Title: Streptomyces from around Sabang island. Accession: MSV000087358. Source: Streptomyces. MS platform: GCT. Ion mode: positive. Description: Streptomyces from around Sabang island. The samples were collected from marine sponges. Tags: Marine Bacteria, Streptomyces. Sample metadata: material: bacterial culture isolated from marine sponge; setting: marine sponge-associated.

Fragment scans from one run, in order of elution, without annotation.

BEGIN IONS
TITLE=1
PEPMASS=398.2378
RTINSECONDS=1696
107.075 6
113.052 5
118.071 8
121.037 12
149.022 30
252.059 7
266.079 22
267.084 10
277.213 7
281.208 5
291.185 9
295.232 8
296.130 9
297.217 5
311.174 7
314.132 9
335.279 6
340.160 8
341.176 9
345.269 5
357.146 100
358.142 9
363.345 8
365.300 7
369.194 11
379.346 6
396.309 6
396.448 47
END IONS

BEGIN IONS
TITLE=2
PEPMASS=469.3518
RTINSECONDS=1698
91.041 25
101.059 33
105.072 26
112.083 25
127.068 20
141.115 24
267.103 19
284.158 26
287.234 30
291.230 55
298.189 21
312.895 20
314.191 25
315.266 27
333.260 34
357.130 36
397.322 50
415.326 100
417.286 21
433.321 44
450.359 20
451.351 32
453.392 25
454.340 43
455.335 29
466.544 54
467.308 88
467.536 36
END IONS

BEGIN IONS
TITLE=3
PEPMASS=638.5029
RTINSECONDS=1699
105.068 2
107.086 2
109.102 1
119.085 2
121.099 1
273.187 1
337.251 3
355.262 100
356.266 27
357.269 4
373.273 28
374.276 9
375.282 1
391.276 1
585.451 6
586.451 3
603.463 2
604.466 1
621.470 2
622.477 1
END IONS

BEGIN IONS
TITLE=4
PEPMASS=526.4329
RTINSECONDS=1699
103.053 5
104.057 3
105.070 4
119.073 3
121.065 4
133.083 7
135.076 3
273.220 6
283.169 2
287.238 13
289.237 2
291.229 100
293.171 21
303.267 7
311.187 45
315.288 4
327.200 61
328.203 16
329.200 4
331.264 19
335.255 4
369.216 3
387.247 3
437.327 8
509.405 21
510.401 6
513.374 29
524.577 3
END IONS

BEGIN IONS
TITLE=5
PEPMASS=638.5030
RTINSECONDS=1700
95.080 2
101.056 1
105.068 3
107.084 3
109.098 2
119.083 2
121.099 2
131.083 1
133.100 1
135.114 1
145.101 1
147.116 1
159.118 1
273.181 1
319.240 1
337.253 3
355.263 100
356.265 27
357.268 4
373.273 31
374.275 9
375.279 1
585.447 6
586.452 3
603.459 2
604.458 1
621.468 2
END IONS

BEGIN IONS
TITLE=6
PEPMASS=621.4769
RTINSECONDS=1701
95.081 1
105.070 3
107.082 1
109.098 1
119.080 1
131.081 1
133.093 1
291.232 5
292.232 3
313.202 1
319.241 1
335.251 1
337.250 3
355.262 100
356.268 23
357.270 3
373.273 14
374.274 5
399.240 5
400.238 3
525.380 3
526.383 3
601.430 3
602.446 2
603.444 1
618.452 5
619.453 4
END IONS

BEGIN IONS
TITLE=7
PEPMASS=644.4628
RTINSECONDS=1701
356.263 3
357.271 3
358.278 2
413.263 17
414.263 5
642.490 1
644.458 100
END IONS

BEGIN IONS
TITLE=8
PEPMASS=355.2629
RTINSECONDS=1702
97.078 42
103.093 43
105.071 34
109.096 33
121.098 42
180.866 40
261.181 31
274.181 35
282.169 20
283.189 28
285.246 32
286.226 27
287.208 33
288.152 47
293.270 22
294.292 22
300.191 23
303.297 32
307.231 34
310.255 21
318.254 26
319.252 30
321.269 100
324.365 27
337.257 50
338.258 47
339.222 30
353.250 31
END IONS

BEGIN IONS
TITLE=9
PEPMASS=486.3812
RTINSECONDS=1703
91.051 16
101.055 6
103.048 6
105.067 26
107.072 10
117.066 7
118.077 4
119.069 8
121.064 18
133.085 21
165.091 5
247.199 5
267.160 9
277.220 4
287.238 23
288.238 5
289.212 5
291.232 100
292.233 15
305.249 9
315.183 5
325.201 10
335.257 54
336.258 10
343.214 14
411.305 5
469.348 53
470.358 11
END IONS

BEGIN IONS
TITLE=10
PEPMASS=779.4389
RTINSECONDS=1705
107.071 2
271.208 3
271.716 2
275.164 2
291.210 2
357.136 2
407.313 2
413.268 33
413.427 2
414.273 19
423.203 5
432.262 4
435.243 5
436.244 6
467.339 2
494.472 2
519.596 3
524.417 3
551.505 3
614.419 2
643.450 100
644.460 45
645.444 14
646.466 2
665.434 30
666.438 18
716.389 3
765.356 3
END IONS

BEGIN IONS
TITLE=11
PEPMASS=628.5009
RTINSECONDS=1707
124.083 15
130.040 10
149.137 11
273.240 58
279.183 17
281.176 10
323.186 11
335.246 14
355.065 14
357.148 41
361.296 28
379.305 26
380.301 22
395.284 14
419.339 51
441.303 12
441.921 10
481.351 31
493.100 10
557.385 14
591.418 10
611.462 35
612.476 25
613.447 17
615.461 16
625.479 15
626.452 18
628.502 100
END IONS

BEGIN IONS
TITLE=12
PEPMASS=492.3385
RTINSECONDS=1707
105.066 2
321.247 1
339.262 6
357.150 10
357.278 45
358.138 2
358.279 7
398.171 2
405.226 1
492.335 100
END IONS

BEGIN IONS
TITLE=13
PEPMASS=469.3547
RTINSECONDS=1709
95.041 31
121.056 64
135.114 39
183.950 34
271.080 30
275.163 62
283.170 48
283.247 38
291.258 58
295.297 30
303.376 34
309.144 30
311.165 45
335.257 47
357.142 100
361.805 30
422.212 32
428.185 33
429.292 42
431.314 31
435.292 38
446.021 30
447.330 33
448.149 31
449.427 31
451.346 73
466.521 51
467.295 50
END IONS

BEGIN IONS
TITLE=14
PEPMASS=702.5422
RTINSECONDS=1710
270.027 28
283.276 10
295.217 13
297.243 10
315.294 10
357.136 29
358.136 10
369.373 10
373.112 78
374.126 16
413.274 11
414.307 11
426.242 14
432.459 11
433.289 14
487.287 12
503.299 38
504.290 17
531.151 11
563.477 23
573.311 10
598.457 13
613.424 17
666.451 14
685.504 100
686.508 60
687.489 28
700.499 21
END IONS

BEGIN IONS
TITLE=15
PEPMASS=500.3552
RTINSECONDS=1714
91.047 31
93.065 19
97.076 24
105.065 33
134.047 21
270.028 23
270.183 19
291.226 44
311.276 51
313.294 28
340.713 19
354.026 21
357.160 65
358.157 31
359.190 20
363.241 20
377.251 26
396.260 19
441.305 20
447.312 32
448.306 20
457.076 34
457.342 22
458.083 29
485.332 22
498.369 43
498.493 26
500.355 100
END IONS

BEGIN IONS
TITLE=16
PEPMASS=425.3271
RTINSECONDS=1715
86.910 2
105.062 2
109.098 4
127.119 1
149.031 3
263.124 1
291.229 10
293.281 1
299.194 1
302.207 2
303.172 2
307.937 2
315.121 6
316.130 1
330.301 2
345.183 1
353.230 2
355.337 2
355.680 1
356.242 2
363.310 2
364.254 1
365.187 5
373.300 2
407.338 5
408.255 2
410.447 1
423.302 100
END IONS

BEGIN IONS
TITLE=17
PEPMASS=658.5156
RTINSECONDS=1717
105.067 5
283.164 4
309.190 7
310.187 5
330.206 5
335.254 4
358.145 5
367.234 7
414.300 37
415.250 4
432.305 5
437.313 4
447.340 6
459.289 12
460.278 4
461.273 6
513.360 5
569.400 7
597.430 4
627.454 4
641.484 44
642.484 21
643.485 11
644.458 5
645.461 5
656.451 5
656.615 4
658.510 100
END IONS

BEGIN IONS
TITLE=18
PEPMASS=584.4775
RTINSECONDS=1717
101.065 21
133.097 26
261.141 27
269.213 27
273.221 38
291.227 60
293.174 35
299.265 42
311.190 52
317.275 42
328.275 30
357.152 84
357.280 22
358.139 36
369.136 26
373.108 37
375.302 25
419.308 25
437.299 26
529.532 26
551.489 72
567.428 48
568.456 28
569.399 52
571.408 24
582.355 33
582.624 60
584.476 100
END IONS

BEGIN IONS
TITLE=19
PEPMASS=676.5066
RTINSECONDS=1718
107.080 3
119.072 3
121.064 5
291.230 22
292.239 4
313.199 5
321.253 4
323.187 3
330.206 3
331.256 3
335.257 5
339.265 5
399.240 17
400.237 6
414.299 90
415.302 13
432.308 11
525.376 33
526.385 11
527.376 4
543.399 3
583.419 9
584.425 3
644.487 12
659.469 31
660.475 20
662.502 4
676.497 100
END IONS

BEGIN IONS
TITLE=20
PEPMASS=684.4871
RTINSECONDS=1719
121.105 1
283.263 1
285.168 1
300.144 1
315.125 1
335.161 6
336.165 3
357.148 26
358.147 2
373.130 1
376.190 1
377.194 1
378.282 1
379.279 1
383.239 1
398.177 6
399.182 2
414.289 2
415.302 4
416.322 3
436.285 3
437.281 1
454.289 16
455.291 6
665.492 1
681.448 8
682.455 7
684.478 100
END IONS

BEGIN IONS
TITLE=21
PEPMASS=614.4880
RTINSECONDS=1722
105.064 5
115.077 4
121.063 5
133.098 5
134.084 4
271.253 8
283.171 6
291.223 6
309.195 5
315.283 16
327.213 4
355.056 4
357.157 6
371.223 8
399.240 13
415.252 33
416.250 9
465.375 4
469.348 6
525.378 9
595.474 4
597.459 87
598.452 31
599.454 12
601.433 6
612.356 5
612.562 4
614.479 100
END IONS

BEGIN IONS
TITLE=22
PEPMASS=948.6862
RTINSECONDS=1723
97.059 79
98.067 80
101.056 64
109.110 73
285.223 100
310.311 80
356.292 70
373.126 77
429.289 62
460.126 61
471.306 77
474.331 62
480.256 71
507.412 71
536.574 59
544.339 82
551.487 66
556.056 59
563.354 73
565.373 59
569.303 91
605.529 93
621.634 91
639.365 62
735.603 64
826.433 66
932.628 71
933.639 64
END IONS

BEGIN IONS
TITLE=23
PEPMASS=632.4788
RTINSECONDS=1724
269.171 9
287.233 7
291.231 14
293.177 5
305.246 24
306.249 5
313.196 4
317.246 8
331.260 11
335.256 21
336.256 9
337.211 5
349.268 6
355.214 38
356.214 6
373.223 4
399.237 11
414.374 10
415.378 4
481.350 35
482.346 10
499.362 11
539.393 16
540.387 8
557.399 5
615.443 52
616.450 22
632.469 100
END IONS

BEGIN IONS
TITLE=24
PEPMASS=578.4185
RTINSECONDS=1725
355.212 1
356.207 1
482.349 1
558.399 1
575.479 1
578.411 100
END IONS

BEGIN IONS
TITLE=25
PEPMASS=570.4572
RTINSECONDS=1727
107.075 6
135.073 5
271.261 15
283.177 16
291.231 17
315.282 17
327.193 9
331.261 6
335.248 7
355.216 24
357.146 13
358.158 8
371.229 55
372.227 12
381.312 7
431.261 5
465.369 8
538.424 22
539.401 7
553.434 100
553.653 6
554.430 43
555.426 16
556.429 26
557.407 11
567.622 12
568.623 21
570.452 55
END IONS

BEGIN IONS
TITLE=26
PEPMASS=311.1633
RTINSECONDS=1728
54.896 2
79.044 1
91.047 8
93.028 3
105.065 9
105.864 1
107.099 3
115.054 4
116.051 3
118.065 4
119.076 4
135.047 14
151.114 1
161.095 5
177.035 3
221.843 3
224.185 2
254.975 1
265.937 1
276.834 2
292.138 1
293.275 2
295.167 2
311.163 100
END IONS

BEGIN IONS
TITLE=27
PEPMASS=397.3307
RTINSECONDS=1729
103.050 6
105.072 7
107.097 3
108.079 3
117.085 3
121.082 3
129.065 3
136.051 3
249.181 3
259.203 3
261.221 10
277.213 5
283.232 6
291.181 3
295.224 11
305.252 17
306.247 6
331.029 3
353.338 3
357.148 100
358.152 21
359.141 5
363.326 4
379.327 5
382.303 3
383.282 3
395.332 7
397.336 7
END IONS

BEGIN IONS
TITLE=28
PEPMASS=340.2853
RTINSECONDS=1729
86.967 18
95.081 29
100.070 59
102.055 99
263.112 32
284.114 37
289.768 29
294.084 42
301.140 100
302.994 19
305.890 36
307.294 47
321.260 37
322.242 52
323.072 34
338.106 70
338.193 33
338.653 19
END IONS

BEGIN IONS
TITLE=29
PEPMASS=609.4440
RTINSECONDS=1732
130.041 11
250.989 11
266.995 17
286.120 11
291.314 8
299.052 35
327.223 8
354.696 10
355.068 100
356.069 28
357.075 21
358.224 7
371.097 9
373.084 11
385.233 8
402.962 8
415.042 21
427.363 9
446.513 7
457.046 8
469.347 25
489.049 11
503.341 8
533.354 8
571.261 7
590.529 10
607.389 14
607.664 12
END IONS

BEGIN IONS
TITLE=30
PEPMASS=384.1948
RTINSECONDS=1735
108.050 20
109.099 76
121.121 36
129.064 35
131.121 43
137.060 24
169.983 27
272.065 56
277.212 21
284.197 26
284.996 29
291.269 59
293.347 25
295.233 42
296.229 20
297.258 20
304.311 25
307.262 29
319.240 31
331.348 31
334.289 22
349.324 42
355.358 23
365.309 23
366.367 100
367.323 61
382.260 47
382.376 55
END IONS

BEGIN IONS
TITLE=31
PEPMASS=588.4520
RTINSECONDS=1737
119.077 13
121.064 22
133.079 12
261.217 13
269.172 16
287.235 16
291.232 100
292.238 11
293.176 23
294.178 10
305.245 39
311.183 98
312.185 12
329.196 14
331.261 45
335.257 10
337.200 15
345.271 13
349.275 34
355.208 61
356.217 13
437.322 39
455.337 21
495.360 37
496.368 14
571.421 88
572.417 36
588.443 90
END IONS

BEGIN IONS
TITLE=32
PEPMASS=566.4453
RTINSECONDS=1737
97.062 3
105.062 2
107.084 3
109.091 4
119.085 2
254.203 3
291.219 4
296.350 4
298.345 9
312.321 10
313.323 4
337.273 3
353.220 2
355.263 55
355.979 3
356.264 15
357.144 18
357.292 2
358.142 5
359.177 4
373.268 5
398.182 4
407.303 2
425.318 2
513.402 3
514.405 3
553.427 2
564.603 100
END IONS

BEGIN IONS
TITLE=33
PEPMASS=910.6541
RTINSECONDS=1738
125.126 11
256.231 8
292.234 8
293.219 12
316.111 7
321.313 10
338.249 9
344.146 7
355.142 11
358.146 8
381.107 10
385.293 8
422.149 9
423.309 100
424.314 11
425.307 7
437.348 6
467.334 7
476.237 9
494.340 7
502.008 11
551.227 8
605.520 7
703.524 9
706.450 7
729.647 7
748.621 8
878.538 7
END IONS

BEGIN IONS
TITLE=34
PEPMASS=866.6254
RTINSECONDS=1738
125.099 48
129.090 46
263.769 54
291.213 46
292.229 39
296.208 39
297.159 41
310.345 43
312.040 38
317.250 48
372.223 35
385.298 41
407.378 44
426.251 50
427.123 43
439.243 46
539.205 43
557.382 44
586.395 51
593.336 36
635.417 41
658.438 54
684.470 100
775.552 52
795.580 37
805.686 47
850.576 64
854.938 46
END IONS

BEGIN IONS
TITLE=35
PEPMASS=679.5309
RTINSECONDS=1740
105.067 2
107.081 3
109.100 2
121.088 2
291.231 6
292.233 2
321.257 5
335.161 3
339.264 8
399.238 3
400.244 3
414.299 100
415.303 31
416.303 5
432.310 20
433.313 6
525.376 6
526.380 5
626.472 5
627.483 3
644.486 19
645.485 8
659.466 4
660.472 5
662.496 17
663.496 8
676.497 11
677.500 13
END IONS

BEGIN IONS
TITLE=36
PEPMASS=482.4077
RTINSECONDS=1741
91.051 5
95.085 3
111.152 3
117.071 3
133.085 10
268.264 3
271.263 12
272.260 5
283.175 72
284.176 12
291.231 3
308.285 3
310.319 3
315.282 6
316.287 5
335.245 5
344.251 3
357.141 5
377.323 4
394.286 3
409.351 3
421.365 5
443.325 3
447.377 3
465.378 100
466.383 16
480.339 4
480.468 8
END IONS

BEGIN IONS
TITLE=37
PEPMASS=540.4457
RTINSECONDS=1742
109.090 9
119.083 9
145.108 6
273.241 100
274.240 15
291.252 19
303.226 9
305.245 10
311.187 8
330.279 6
331.283 30
335.266 7
345.267 11
357.148 10
379.315 6
389.331 10
390.318 7
426.117 15
451.357 7
477.351 6
511.367 7
523.415 43
524.417 18
527.371 6
537.425 14
537.565 37
538.383 10
538.581 92
END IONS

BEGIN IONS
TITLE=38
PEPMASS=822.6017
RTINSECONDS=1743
121.057 7
261.234 6
275.180 5
291.234 11
305.238 11
350.288 6
353.330 5
357.143 18
373.119 7
375.218 6
396.079 5
423.309 14
424.315 11
451.305 5
491.368 6
512.279 5
547.392 6
556.374 5
571.398 6
613.445 21
614.449 10
632.429 8
691.302 8
691.531 5
805.543 5
806.598 8
807.555 10
822.595 100
END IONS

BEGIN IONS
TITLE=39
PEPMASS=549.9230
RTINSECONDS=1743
91.046 10
104.062 5
107.083 16
117.087 14
119.085 100
120.087 7
133.065 12
263.131 18
291.225 18
293.239 5
295.236 4
336.266 5
349.265 9
357.144 10
381.242 5
386.797 5
389.252 5
397.192 19
398.166 5
399.283 6
407.325 10
411.175 9
447.318 9
465.326 4
531.267 43
532.275 10
547.409 12
548.357 10
END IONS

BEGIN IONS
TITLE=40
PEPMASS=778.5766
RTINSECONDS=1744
103.053 33
131.152 43
279.152 53
292.243 36
298.160 38
299.177 40
304.265 32
311.294 33
316.102 42
325.319 33
327.257 31
335.258 41
344.713 37
369.272 38
381.327 31
399.367 40
412.452 34
414.424 43
505.317 41
519.387 35
525.387 54
534.555 38
569.406 100
571.419 55
605.542 36
606.551 43
629.431 48
761.541 86
END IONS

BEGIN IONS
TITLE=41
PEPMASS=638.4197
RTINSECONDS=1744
116.053 7
271.154 7
283.264 8
285.159 23
291.234 11
301.167 11
343.227 7
345.180 12
355.273 7
357.207 8
359.144 7
374.226 10
379.277 7
380.332 60
381.333 28
389.212 8
390.211 7
453.380 7
484.359 20
538.290 8
551.312 43
552.313 27
565.338 11
618.440 15
619.440 12
623.516 12
635.491 9
636.563 100
END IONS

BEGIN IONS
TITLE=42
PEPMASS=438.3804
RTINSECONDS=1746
95.085 3
97.099 4
123.076 2
133.083 11
142.161 2
148.051 2
239.153 4
271.263 8
275.792 3
278.291 2
283.162 3
291.229 6
315.278 5
324.082 4
335.250 4
357.151 26
358.147 11
359.158 7
377.310 9
398.179 7
399.176 3
403.324 5
421.348 100
422.361 20
422.510 3
423.370 3
436.226 5
436.371 5
END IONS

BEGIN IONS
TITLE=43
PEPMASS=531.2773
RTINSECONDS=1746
91.044 9
105.069 7
107.049 6
108.048 5
109.127 5
121.073 12
133.068 6
261.232 5
271.156 9
272.158 7
288.236 7
291.230 100
292.242 27
293.221 6
311.185 74
312.177 7
329.202 8
331.266 13
332.254 8
333.240 6
357.142 17
387.230 8
437.327 25
438.335 8
513.381 15
514.369 12
528.521 12
529.416 8
END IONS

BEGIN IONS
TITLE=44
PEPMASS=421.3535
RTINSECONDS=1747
95.082 27
97.104 26
99.064 29
107.080 79
108.071 35
111.002 30
113.052 39
125.091 24
129.023 90
141.109 28
157.035 21
193.198 27
208.120 26
261.142 25
270.219 25
271.066 26
281.210 34
295.216 68
296.851 21
297.216 22
322.232 32
345.235 23
346.305 28
350.711 25
365.309 39
371.365 22
386.318 24
419.332 100
END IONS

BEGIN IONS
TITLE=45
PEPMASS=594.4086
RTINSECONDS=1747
78.894 2
255.182 2
296.283 3
309.338 2
312.191 3
314.194 3
318.251 2
329.214 2
330.199 2
333.276 3
357.156 3
358.272 2
363.291 2
400.327 2
423.340 2
430.307 2
433.092 2
482.433 2
486.329 2
507.280 8
551.862 3
555.273 2
574.417 2
575.431 2
576.375 2
579.500 3
592.504 3
594.404 100
END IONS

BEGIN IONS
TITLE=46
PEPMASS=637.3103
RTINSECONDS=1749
105.074 6
107.082 4
269.173 5
285.165 6
291.224 7
335.257 7
336.262 7
337.021 39
337.261 9
338.021 11
355.259 20
357.216 7
373.254 4
378.044 7
380.327 8
393.080 9
482.355 5
483.358 8
525.173 12
526.180 4
551.313 8
581.238 100
582.248 22
583.245 5
617.443 12
618.451 7
634.469 16
635.479 9
END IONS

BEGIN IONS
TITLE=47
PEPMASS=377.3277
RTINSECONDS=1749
105.056 29
107.048 18
125.100 27
159.068 26
166.995 11
177.119 24
204.074 28
262.154 16
279.099 30
285.280 12
292.199 16
293.224 24
299.223 100
300.092 16
300.231 43
302.223 17
316.198 21
330.348 16
332.228 27
333.969 21
334.143 18
336.165 20
338.133 8
343.150 28
360.254 27
373.245 10
375.044 7
375.260 51
END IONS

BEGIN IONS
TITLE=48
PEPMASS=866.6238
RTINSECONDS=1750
105.024 38
133.060 38
261.231 38
292.222 45
293.226 36
297.261 37
305.258 63
352.204 41
354.199 37
357.147 64
382.967 47
405.264 46
412.301 37
423.308 44
424.949 37
441.338 38
511.334 38
556.376 42
596.394 40
600.434 35
657.441 56
658.451 100
659.412 69
675.435 38
679.200 38
766.780 45
850.587 82
851.596 38
END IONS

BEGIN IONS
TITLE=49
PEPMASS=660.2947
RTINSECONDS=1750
117.084 3
119.076 4
283.196 3
307.261 6
312.216 3
315.305 5
331.209 4
335.166 6
353.164 4
359.194 4
414.291 35
415.294 9
432.309 4
459.276 15
514.367 4
527.163 3
535.453 3
538.950 3
569.410 3
640.323 17
641.331 6
641.474 8
643.402 4
643.548 3
656.405 3
657.382 7
658.478 20
660.290 100
END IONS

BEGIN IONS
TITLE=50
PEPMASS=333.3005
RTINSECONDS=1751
123.121 59
135.116 28
215.100 8
271.340 16
280.191 38
297.248 25
312.304 8
315.135 53
317.260 100
331.038 38
331.204 41
END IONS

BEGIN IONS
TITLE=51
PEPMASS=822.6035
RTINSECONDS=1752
107.083 25
121.061 59
137.127 19
261.225 36
273.210 17
291.224 86
292.237 20
316.207 18
333.229 18
343.202 22
357.143 63
357.285 19
387.231 23
423.311 69
509.398 20
574.388 17
613.436 92
614.427 100
623.465 17
632.437 26
659.269 19
660.295 19
671.475 21
672.458 20
787.525 17
805.554 50
806.562 59
807.559 42
END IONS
